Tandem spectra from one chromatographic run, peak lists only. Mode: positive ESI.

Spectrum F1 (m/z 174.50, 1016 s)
73.0638/213
91.0527/203
93.0596/330
105.0680/218
107.0497/193
135.0418/302
149.0232/590
158.1515/1000
162.1117/284
171.1472/292

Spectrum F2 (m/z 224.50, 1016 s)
95.0845/285
129.0699/219
133.0996/213
149.0228/971
155.0726/240
165.0591/371
205.1595/1000
207.1679/237
217.1078/372
220.1808/273

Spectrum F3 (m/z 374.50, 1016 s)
59.0477/290
149.0219/583
173.1531/313
351.1857/997
352.1887/226
353.1999/251
365.2910/1000
366.2879/207
367.1495/953
372.3118/686

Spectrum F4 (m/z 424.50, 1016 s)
185.1130/205
331.2614/171
401.2981/169
403.2439/702
404.2455/207
406.2736/257
409.3033/167
415.2465/195
415.3230/200
422.3249/1000

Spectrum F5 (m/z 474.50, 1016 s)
157.1196/538
184.0720/427
337.2706/787
338.2740/342
341.0167/668
429.0855/436
445.1161/413
460.2766/464
465.3383/1000
466.3360/440

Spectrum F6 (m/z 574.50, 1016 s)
104.1066/203
499.2192/526
500.2236/214
523.2182/197
558.2912/1000
559.2963/642
560.2958/348
566.3198/139
568.3369/398
569.3416/163

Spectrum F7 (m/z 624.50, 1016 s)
557.1627/80
558.1657/44
558.2953/40
606.2947/29
614.1782/99
615.1822/45
616.1731/1000
617.1782/692
618.1810/168
619.1765/30

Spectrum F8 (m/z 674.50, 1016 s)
610.1426/87
614.1814/67
616.1737/1000
617.1783/465
618.1808/107
638.1551/52
654.1290/247
655.1360/92
661.2848/85
672.1421/55

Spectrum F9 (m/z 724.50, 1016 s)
558.2904/305
611.1426/304
616.1748/413
617.1738/203
654.1344/288
655.1340/1000
656.1331/459
673.1443/206
701.1417/568
702.1392/275

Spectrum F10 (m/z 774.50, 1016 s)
558.2961/669
559.3016/232
616.1761/1000
617.1787/509
751.4651/354
752.0504/168
753.4474/152
758.2184/219
767.4560/399
770.4753/201

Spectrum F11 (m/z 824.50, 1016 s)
542.3255/216
558.2969/958
559.2974/334
610.1495/190
616.1776/1000
617.1820/381
654.1343/742
655.1449/296
767.0304/194
818.5865/298

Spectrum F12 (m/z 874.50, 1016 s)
542.3183/403
543.3242/136
558.2940/1000
559.2977/355
560.2947/164
566.3174/80
582.2939/273
614.1797/72
616.1713/554
617.1730/253

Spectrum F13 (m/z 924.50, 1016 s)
542.3259/188
558.2980/872
559.3017/244
560.3022/152
582.2913/297
583.3008/96
616.1796/1000
617.1807/467
618.1843/137
915.9543/125

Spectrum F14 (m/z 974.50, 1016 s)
520.3407/291
542.3181/170
558.2936/1000
559.2994/272
560.3007/234
582.2955/304
616.1746/669
617.1798/276
654.1328/247
966.3658/237

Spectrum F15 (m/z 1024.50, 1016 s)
520.3361/596
521.3431/172
542.3243/215
558.2931/1000
559.2947/300
560.2998/129
582.3005/198
616.1737/572
617.1796/271
1021.6141/137

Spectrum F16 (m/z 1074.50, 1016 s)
542.3203/185
558.2959/820
559.2999/248
582.2936/201
616.1729/385
1061.6370/337
1062.6515/321
1063.6746/1000
1064.6730/485
1065.6809/235

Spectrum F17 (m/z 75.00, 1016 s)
50.0162/53
53.0017/163
53.0386/58
59.0490/1000
60.0785/66
61.0287/100
65.0344/60
69.0437/164
70.0628/142
73.0624/91

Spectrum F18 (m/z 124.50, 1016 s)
58.0642/570
59.0476/383
59.0713/221
65.0369/231
73.0636/205
91.0536/119
109.0724/118
118.0856/1000
121.0268/158
122.0926/183

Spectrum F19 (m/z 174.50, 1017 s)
73.0647/218
133.0658/264
135.0440/532
135.0994/272
149.0217/559
150.0256/220
158.0982/253
158.1520/1000
163.0379/230
163.1257/255

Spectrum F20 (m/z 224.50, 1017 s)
129.0727/211
149.0242/1000
159.0683/312
165.0613/210
177.0535/193
177.1284/203
205.1588/943
219.1729/210
220.1811/275
222.1111/229

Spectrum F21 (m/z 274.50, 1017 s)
57.0699/33
121.0282/36
149.0239/1000
150.0274/126
205.0876/74
223.1334/34
251.1980/31
256.3007/126
257.3031/29
270.3179/93

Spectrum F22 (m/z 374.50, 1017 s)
59.0488/324
149.0214/532
173.1529/270
351.1884/970
355.2165/275
365.2876/1000
366.2955/288
367.1513/895
368.1557/277
372.3075/581

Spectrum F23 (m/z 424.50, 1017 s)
397.3016/168
403.2423/600
404.2463/201
406.2709/218
408.2934/155
409.2820/175
411.2599/183
412.2093/164
415.3211/161
422.3213/1000

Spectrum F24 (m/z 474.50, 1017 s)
157.1223/451
184.0722/324
337.2711/771
341.0178/390
429.0926/278
445.1219/312
460.2809/304
461.3029/325
465.3414/1000
466.3369/394

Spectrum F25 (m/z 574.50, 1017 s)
104.1059/209
499.2210/488
500.2241/148
523.2208/159
558.2939/1000
559.2985/578
560.2965/325
566.3190/125
568.3401/354
569.3417/121

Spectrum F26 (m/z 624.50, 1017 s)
557.1591/81
558.1617/51
558.2922/39
606.2879/24
614.1771/106
615.1855/46
616.1711/1000
617.1761/595
618.1785/176
619.1785/37

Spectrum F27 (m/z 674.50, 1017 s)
610.1416/81
614.1807/71
616.1744/1000
617.1797/565
618.1790/154
638.1568/52
654.1332/244
655.1341/91
661.2850/94
672.1385/60

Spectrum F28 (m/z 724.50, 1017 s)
558.2925/254
611.1437/348
616.1741/427
654.1249/212
655.1332/1000
656.1339/542
673.1450/281
701.1379/598
702.1376/283
703.5771/233

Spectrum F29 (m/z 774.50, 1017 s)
558.2963/676
559.2941/182
616.1783/1000
617.1786/364
751.4619/304
753.4688/154
758.2220/173
767.4528/356
768.4541/245
770.5242/171

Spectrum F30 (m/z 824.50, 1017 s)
542.3226/231
558.2919/1000
559.2997/334
582.2934/252
610.1389/222
616.1686/886
617.1724/571
654.1267/521
655.1347/247
806.5707/215

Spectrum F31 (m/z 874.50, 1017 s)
499.2227/98
542.3199/410
543.3262/163
558.2920/1000
559.2950/303
560.2942/102
582.2930/169
616.1771/708
617.1795/266
618.1825/93

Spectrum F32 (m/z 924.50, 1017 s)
542.3134/145
558.2897/931
559.2961/349
560.3001/127
582.2827/399
616.1725/1000
617.1744/499
618.1762/159
907.2521/132
908.4788/129

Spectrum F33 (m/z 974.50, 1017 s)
542.3221/173
558.2956/1000
559.3023/437
560.2924/183
582.2886/277
616.1760/606
617.1786/237
964.3304/194
966.3641/283
971.4305/184

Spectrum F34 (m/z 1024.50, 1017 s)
520.3371/570
521.3455/196
542.3242/175
544.3416/129
558.2933/1000
559.2986/471
560.2938/149
582.2916/256
616.1744/867
617.1743/310

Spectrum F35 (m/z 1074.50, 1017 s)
558.2921/1000
559.2997/320
582.2908/258
616.1706/495
617.1768/220
1061.6504/471
1062.6509/241
1063.6602/855
1064.6652/587
1065.6694/225

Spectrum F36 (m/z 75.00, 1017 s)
52.9998/85
53.0377/77
56.0496/65
58.8720/93
59.0477/1000
60.0486/65
61.0284/119
69.0435/296
70.0641/93
72.0803/59

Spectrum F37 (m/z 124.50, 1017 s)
58.0640/619
59.0483/267
59.0706/174
65.0372/196
72.0799/120
73.0633/157
77.0372/143
114.0875/146
118.0842/1000
121.0293/231

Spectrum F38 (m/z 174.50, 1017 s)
73.0629/212
133.0644/185
135.0431/394
135.1069/187
149.0233/512
158.0983/232
158.1534/1000
159.0709/203
163.0409/265
170.0961/192

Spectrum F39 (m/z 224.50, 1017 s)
93.0696/392
145.1014/267
149.0241/1000
159.0664/264
165.0563/352
177.1268/305
205.1582/796
217.1069/332
219.1767/357
220.1854/239

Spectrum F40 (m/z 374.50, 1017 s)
59.0491/238
149.0214/586
293.2102/239
351.1885/672
354.2802/283
365.2869/882
366.2966/230
367.1496/1000
368.1500/234
372.3074/614

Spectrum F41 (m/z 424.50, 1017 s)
147.0738/139
185.1182/163
341.0191/126
387.2706/141
403.2512/401
406.2668/169
409.1996/142
409.2834/187
415.3016/170
422.3310/1000

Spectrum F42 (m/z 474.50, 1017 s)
157.1225/350
184.0746/352
337.2742/604
341.0218/301
429.0904/262
445.1187/444
461.3035/255
465.3409/1000
466.3450/411
468.3449/384

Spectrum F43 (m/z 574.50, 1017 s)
104.1050/229
499.2215/521
500.2258/162
523.2209/159
558.2927/1000
559.2970/597
560.2942/338
566.3207/131
568.3361/351
569.3431/135

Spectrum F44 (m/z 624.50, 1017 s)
557.1597/83
558.1630/55
558.2952/39
606.2941/23
614.1807/100
615.1813/51
616.1732/1000
617.1777/651
618.1804/155
619.1794/31

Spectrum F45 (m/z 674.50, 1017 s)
610.1432/74
614.1821/68
616.1771/1000
617.1815/520
618.1827/117
638.1624/53
654.1367/246
655.1382/84
661.2894/112
672.1477/56

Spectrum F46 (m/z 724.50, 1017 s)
558.2962/322
611.1531/249
616.1807/521
617.1755/281
654.1265/248
655.1395/1000
656.1379/492
701.1464/668
702.1440/241
703.5814/282

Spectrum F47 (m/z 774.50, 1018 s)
558.2970/854
559.2968/228
616.1813/1000
617.1819/398
751.4564/428
758.2164/219
760.2289/296
763.4937/212
767.4520/519
768.4758/270

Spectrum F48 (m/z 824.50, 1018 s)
558.2964/912
559.2989/222
610.1543/207
616.1761/1000
617.1739/285
654.1337/462
655.1427/298
807.5293/283
808.5162/408
814.5439/266

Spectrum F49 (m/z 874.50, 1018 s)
499.2190/87
520.3340/99
542.3141/338
558.2942/1000
559.2977/333
560.2936/169
582.2964/202
616.1737/670
617.1729/314
858.5632/100

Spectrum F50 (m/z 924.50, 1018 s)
542.3220/176
558.2945/875
559.2996/242
560.2953/136
582.2953/239
616.1730/1000
617.1749/532
618.1816/104
912.5714/116
921.4992/106

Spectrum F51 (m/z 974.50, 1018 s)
520.3427/190
542.3252/251
558.2976/1000
559.3004/368
582.2968/236
616.1807/873
617.1772/263
964.3348/231
966.3634/310
970.3959/188

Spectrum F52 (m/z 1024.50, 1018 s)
520.3407/593
521.3408/151
542.3226/239
558.2982/1000
559.2971/441
582.2938/234
616.1813/824
617.1783/215
1013.3665/228
1020.4759/159

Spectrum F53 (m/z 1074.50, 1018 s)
520.3455/162
558.2944/716
559.3021/145
582.2947/195
616.1755/507
617.1693/175
1061.6548/243
1062.6639/239
1063.6670/1000
1064.6600/546

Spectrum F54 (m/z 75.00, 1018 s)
53.0001/122
57.0316/42
59.0491/1000
60.0538/43
60.0782/95
61.0332/113
65.0372/72
69.0428/139
70.0651/37
72.0795/81

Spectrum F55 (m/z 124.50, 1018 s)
58.0641/724
59.0481/215
59.0704/254
65.0375/182
72.0783/185
73.0621/149
77.0404/143
91.0543/139
114.0908/175
118.0852/1000

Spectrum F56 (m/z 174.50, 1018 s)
73.0647/297
93.0643/201
133.0666/205
135.0440/454
135.1066/212
149.0241/595
152.1426/206
158.0958/263
158.1544/1000
163.0408/493

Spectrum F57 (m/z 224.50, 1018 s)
93.0684/248
145.1030/251
149.0235/1000
159.0656/363
165.0577/214
177.0561/261
205.1601/933
217.1085/294
219.1737/297
220.1821/400

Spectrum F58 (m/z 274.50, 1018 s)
57.0684/62
81.0691/26
121.0285/34
149.0213/1000
150.0251/115
205.0835/73
239.1556/25
256.2946/102
261.1275/27
270.3142/34

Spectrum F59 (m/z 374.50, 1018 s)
59.0479/327
103.0731/289
149.0217/577
351.1873/802
353.1986/354
354.2815/359
365.2864/815
366.2962/374
367.1516/1000
372.3083/634

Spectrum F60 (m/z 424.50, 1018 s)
365.2573/109
369.2666/124
395.2904/114
397.3059/126
403.2491/418
404.2507/116
405.2666/141
406.2795/160
409.2980/105
422.3260/1000

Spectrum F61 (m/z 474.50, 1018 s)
157.1225/417
184.0721/403
337.2755/523
341.0199/431
429.0891/352
445.1210/400
461.3050/345
465.3409/1000
466.3439/251
468.3436/482

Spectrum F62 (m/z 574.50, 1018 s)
104.1048/178
499.2209/401
500.2269/142
523.2213/142
558.2925/1000
559.2971/485
560.2946/278
566.3202/119
568.3380/294
569.3432/134

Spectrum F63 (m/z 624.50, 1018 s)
557.1623/82
558.1675/44
558.3013/34
606.2973/24
614.1834/100
615.1866/45
616.1749/1000
617.1793/544
618.1815/143
619.1792/30

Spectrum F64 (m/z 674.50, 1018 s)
610.1472/87
614.1821/72
616.1766/1000
617.1813/551
618.1814/140
654.1329/247
655.1354/92
661.2871/131
662.2886/57
672.1461/61

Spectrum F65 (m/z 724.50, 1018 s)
558.2935/323
611.1426/340
616.1741/610
654.1271/254
655.1376/1000
656.1315/431
673.1425/249
701.1403/718
702.1454/362
703.5760/270

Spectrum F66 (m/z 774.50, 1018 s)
558.2932/768
559.2985/276
582.3032/223
616.1756/1000
617.1789/546
751.4677/501
758.2211/279
763.4866/352
767.4490/629
768.4724/368

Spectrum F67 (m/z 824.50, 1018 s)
558.2945/820
582.2910/431
616.1752/1000
617.1726/431
654.1310/585
655.1296/368
766.0237/228
806.5756/234
807.5475/265
810.2933/250

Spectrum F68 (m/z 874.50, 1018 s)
499.2227/141
542.3230/366
558.3008/934
559.3062/257
582.3063/200
583.3140/99
616.1782/1000
617.1816/365
851.4941/97
865.5147/107

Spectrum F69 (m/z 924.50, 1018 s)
542.3262/136
558.3002/706
559.3041/213
582.2944/151
616.1781/1000
617.1833/375
618.1909/123
906.2972/106
915.9319/116
922.2981/113

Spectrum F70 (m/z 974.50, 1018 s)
542.3243/226
558.2914/1000
559.2950/302
582.2891/252
616.1672/720
617.1766/417
654.1295/276
964.3475/271
966.3538/286
967.3633/185

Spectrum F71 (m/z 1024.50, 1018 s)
520.3423/425
544.3359/126
558.2913/1000
559.2974/310
566.3158/125
582.3005/301
616.1791/923
617.1825/262
1022.4226/154
1022.6422/181

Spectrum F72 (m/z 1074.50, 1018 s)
558.2990/1000
559.2975/317
582.2900/250
616.1761/523
617.1875/241
1061.6637/353
1062.6522/296
1063.6635/886
1064.6694/418
1065.6710/240

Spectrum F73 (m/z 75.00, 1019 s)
51.0206/126
53.0016/161
53.0399/96
55.0506/60
59.0492/1000
60.0486/103
60.0823/74
61.0353/206
69.0452/208
72.0801/62

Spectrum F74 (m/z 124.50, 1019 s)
58.0656/555
59.0494/427
65.0391/186
72.0814/118
73.0657/205
108.0831/156
115.0571/150
117.0801/153
118.0865/1000
121.0277/184

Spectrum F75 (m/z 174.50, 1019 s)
73.0639/261
105.0703/227
107.0502/328
133.0638/257
135.0431/829
149.0216/542
158.1542/1000
159.1603/227
162.1166/262
163.1225/237

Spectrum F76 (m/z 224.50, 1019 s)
93.0686/237
129.0706/236
149.0224/947
159.0630/316
165.0559/267
177.0518/251
185.1175/245
205.1582/1000
217.1051/243
220.1814/454

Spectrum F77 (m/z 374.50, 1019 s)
103.0748/252
149.0235/438
175.1323/306
351.1887/1000
354.2821/504
355.2202/282
365.2932/763
367.1525/879
368.1551/233
372.3118/594

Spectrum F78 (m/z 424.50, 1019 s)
185.1184/157
397.2963/115
403.2458/457
405.2608/189
406.2740/166
408.2852/126
409.3182/158
411.2663/129
420.2488/109
422.3283/1000

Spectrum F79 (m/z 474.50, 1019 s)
157.1199/336
184.0712/381
221.0816/273
337.2719/478
341.0160/396
429.0902/369
445.1181/400
461.3103/373
465.3409/1000
468.3430/504

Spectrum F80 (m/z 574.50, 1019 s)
104.1064/187
499.2199/369
500.2234/137
523.2184/126
558.2913/1000
559.2947/528
560.2956/278
566.3179/119
568.3342/284
569.3416/113

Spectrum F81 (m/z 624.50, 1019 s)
557.1632/84
558.1661/45
558.2982/35
606.3003/23
614.1819/97
615.1865/43
616.1763/1000
617.1803/710
618.1838/187
619.1821/27

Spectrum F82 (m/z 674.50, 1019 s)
610.1421/78
614.1858/71
616.1780/1000
617.1812/509
618.1856/130
654.1345/226
655.1386/83
661.2889/148
662.2936/73
672.1417/51

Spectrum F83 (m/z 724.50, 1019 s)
558.2919/312
611.1450/302
616.1747/642
617.1736/293
654.1395/237
655.1357/1000
656.1360/443
701.1403/677
702.1399/256
703.5699/272

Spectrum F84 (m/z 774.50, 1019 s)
558.2964/575
559.2922/191
616.1719/1000
617.1812/467
751.4562/308
752.4844/198
758.2075/177
759.2251/283
767.4491/553
768.4597/394

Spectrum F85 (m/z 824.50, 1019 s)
558.2924/851
582.2906/265
616.1684/1000
617.1685/534
654.1306/584
766.0184/304
806.5555/274
807.5688/194
808.0289/212
808.5023/307

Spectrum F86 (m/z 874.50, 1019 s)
542.3195/239
543.3251/194
558.2964/967
559.2977/250
582.3030/211
616.1758/1000
617.1794/384
864.2349/203
864.5703/154
865.4280/162

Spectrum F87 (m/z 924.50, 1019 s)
542.3250/171
558.2975/636
559.2985/264
560.2868/100
582.2953/203
616.1784/1000
617.1759/510
618.1817/172
766.0149/108
918.6259/115

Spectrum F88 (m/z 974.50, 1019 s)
542.3181/264
558.2910/1000
559.2913/322
582.2955/260
616.1746/829
617.1738/254
654.1245/266
965.3541/175
966.3679/195
967.3743/168

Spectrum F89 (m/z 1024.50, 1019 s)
520.3403/365
542.3163/239
558.2916/1000
559.3035/252
560.2939/220
582.2963/270
616.1758/843
617.1730/345
1001.5087/148
1010.9968/157

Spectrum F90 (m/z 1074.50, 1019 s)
558.2980/1000
559.2971/238
582.2966/201
616.1743/679
617.1823/246
1060.4044/156
1061.6400/161
1062.6670/228
1063.6750/808
1064.6655/368

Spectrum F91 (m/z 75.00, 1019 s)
53.0026/125
53.0394/78
55.0553/58
57.0445/59
59.0505/1000
60.0556/114
60.0821/121
61.0355/145
69.0455/211
72.0810/54

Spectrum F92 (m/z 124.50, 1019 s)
58.0651/681
59.0492/230
59.0740/207
65.0393/198
72.0816/181
73.0640/130
118.0874/1000
121.0296/151
121.0850/119
122.0987/133

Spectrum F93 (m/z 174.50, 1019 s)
57.0694/259
59.0484/259
72.0444/274
107.0481/248
135.0419/803
135.0986/319
149.0205/610
149.1224/250
158.1535/1000
162.1136/327

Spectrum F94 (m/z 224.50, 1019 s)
73.0633/241
77.0374/251
91.0533/238
95.0848/266
149.0210/941
159.0659/376
205.1565/1000
217.1049/257
219.1759/290
220.1851/323

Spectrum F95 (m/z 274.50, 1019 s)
57.0691/42
121.0282/40
149.0226/1000
150.0253/110
205.0875/85
223.1318/183
256.2957/129
265.1461/40
270.2783/33
270.3166/48

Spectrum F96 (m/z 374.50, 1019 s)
59.0504/295
149.0233/651
175.1338/325
351.1951/1000
353.2042/275
354.2828/564
365.2882/741
366.3005/391
367.1519/738
372.3085/496

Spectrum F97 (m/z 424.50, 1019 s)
112.8938/136
275.2076/94
361.2770/111
403.2463/487
406.2699/193
407.2756/189
409.1869/166
413.2692/116
415.3339/120
422.3251/1000

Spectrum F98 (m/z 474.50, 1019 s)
157.1212/440
184.0723/494
337.2701/517
341.0179/620
429.0901/365
445.1209/558
446.1245/241
465.3402/1000
466.3352/376
468.3458/549

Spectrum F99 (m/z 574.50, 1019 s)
104.1070/178
499.2223/390
500.2226/125
523.2239/155
558.2943/1000
559.2985/502
560.2962/299
566.3208/113
568.3364/233
569.3405/112

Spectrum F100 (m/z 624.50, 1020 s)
557.1587/79
558.1627/47
558.2942/32
610.1758/23
614.1792/101
615.1814/36
616.1721/1000
617.1777/764
618.1822/301
619.1734/36

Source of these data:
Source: Homo sapiens
Instrument: TripleTOF 5600+
Study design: Serum metabolomics of patients with non-alcoholic steatohepatitis (NASH) and patients with hepatocellular carcinoma arising on a NASH background (NASH-HCC). The study looks for metabolites and pathways that separate the two groups.
Clinical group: NASH with hepatocellular carcinoma
Material: serum
Method: SWATH positive mode
Data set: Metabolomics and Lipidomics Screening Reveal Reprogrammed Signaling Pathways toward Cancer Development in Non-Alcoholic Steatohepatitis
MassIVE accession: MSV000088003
